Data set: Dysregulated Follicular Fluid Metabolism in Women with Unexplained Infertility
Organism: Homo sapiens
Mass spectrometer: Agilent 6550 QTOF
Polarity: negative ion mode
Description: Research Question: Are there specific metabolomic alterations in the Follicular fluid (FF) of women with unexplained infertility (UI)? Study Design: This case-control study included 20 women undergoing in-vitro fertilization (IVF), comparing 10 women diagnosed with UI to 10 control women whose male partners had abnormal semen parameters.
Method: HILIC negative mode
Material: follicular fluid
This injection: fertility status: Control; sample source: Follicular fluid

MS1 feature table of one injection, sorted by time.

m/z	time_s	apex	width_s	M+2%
373.0845	961	5.4e2	22	-
167.0180	961	4.2e2	26	-
416.1278	961	4.0e2	34	-
142.9726	964	8.1e2	18	-
123.0193	964	7.1e2	12	-
296.8805	964	6.0e2	38	-
140.9962	964	5.6e2	25	-
331.9206	964	4.5e2	17	-
368.8836	964	4.2e2	12	-
317.0913	964	4.1e2	18	-
215.0558	965	8.8e2	37	-
147.0297	965	7.1e2	38	-
118.0295	965	6.1e2	44	-
146.0240	965	6.1e2	54	-
157.9405	965	5.5e2	56	-
140.9745	965	4.2e2	22	-
436.9754	965	3.8e2	39	-
103.0038	965	3.7e2	18	-
397.8638	965	3.3e2	19	-
246.9410	966	1.0e3	62	-
163.0033	966	9.3e2	19	-
255.2324	966	9.3e2	184	-
158.9863	966	9.2e2	19	-
401.0030	966	8.2e2	45	-
292.9907	966	6.3e2	7	-
101.0229	966	5.2e2	48	-
270.9427	966	5.2e2	14	-
270.9799	966	4.7e2	10	-
342.0014	966	4.3e2	32	-
400.0048	966	3.6e2	26	-
144.0445	966	3.3e2	25	-
364.8896	968	9.2e2	35	-
272.8937	968	8.4e2	35	-
136.9360	968	8.1e2	49	-
200.9974	968	7.8e2	31	-
373.0815	968	7.5e2	19	-
350.0801	968	7.3e2	30	-
346.8802	968	7.0e2	31	-
278.9282	968	6.6e2	45	-
276.8781	968	6.6e2	25	-
